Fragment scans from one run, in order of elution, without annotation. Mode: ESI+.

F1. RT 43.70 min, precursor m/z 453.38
435.334:999 336.229:130 209.165:125 226.192:59 210.149:37 417.323:34

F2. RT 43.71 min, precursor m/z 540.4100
485.334:999 522.329:669 449.313:514 454.315:245 201.103:213 354.239:210 465.306:209 467.323:194 484.325:168 505.103:165

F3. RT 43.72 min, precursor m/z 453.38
435.334:999 336.229:128 209.165:121 226.192:60 210.149:34 417.323:31

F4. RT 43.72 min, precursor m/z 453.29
435.334:999 336.229:140 209.165:127 226.192:65 210.149:40 417.323:31

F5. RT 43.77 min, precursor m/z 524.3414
449.313:999 440.336:494 451.328:437 450.321:379 468.331:232 354.239:211 431.302:211 467.324:207 469.339:170 337.213:132

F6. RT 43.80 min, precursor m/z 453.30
435.334:999 336.229:141 209.165:129 226.192:64 210.149:40 417.324:34

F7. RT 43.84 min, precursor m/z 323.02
304.024:999 295.024:285 323.019:281 251.034:207 305.028:155 223.039:20

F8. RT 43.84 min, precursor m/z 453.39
435.334:999 336.229:123 209.165:117 226.192:57 210.149:35 417.323:33

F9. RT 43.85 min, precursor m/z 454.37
435.334:999 436.337:270 209.165:256 336.229:209 226.192:106 210.149:68 417.324:50 326.281:31 337.232:28 343.308:26

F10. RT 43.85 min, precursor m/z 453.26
435.334:999 336.229:134 209.165:128 226.192:60 210.149:39 417.324:35

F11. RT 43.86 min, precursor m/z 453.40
435.334:999 336.229:117 209.165:116 226.192:55 210.149:33 417.323:32

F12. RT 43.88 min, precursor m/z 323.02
304.024:999 295.024:254 323.019:243 305.028:225 251.034:190

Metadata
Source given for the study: environmental samples
Acquired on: LTQ Orbitrap Velos Pro
Study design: Stream water from hydraulic-fracturing-impacted and unimpacted streams was amended with the biocide DBNPA and incubated in microcosms. The study looks for DBNPA degradation products and brominated by-products over time in biotic and abiotic microcosms.
Treatment: DBNPA biocide
Microcosm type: biotic
Material: stream water
Health: hydraulic fracturing unimpacted
Setting: East Elk stream
Time: day 0
Data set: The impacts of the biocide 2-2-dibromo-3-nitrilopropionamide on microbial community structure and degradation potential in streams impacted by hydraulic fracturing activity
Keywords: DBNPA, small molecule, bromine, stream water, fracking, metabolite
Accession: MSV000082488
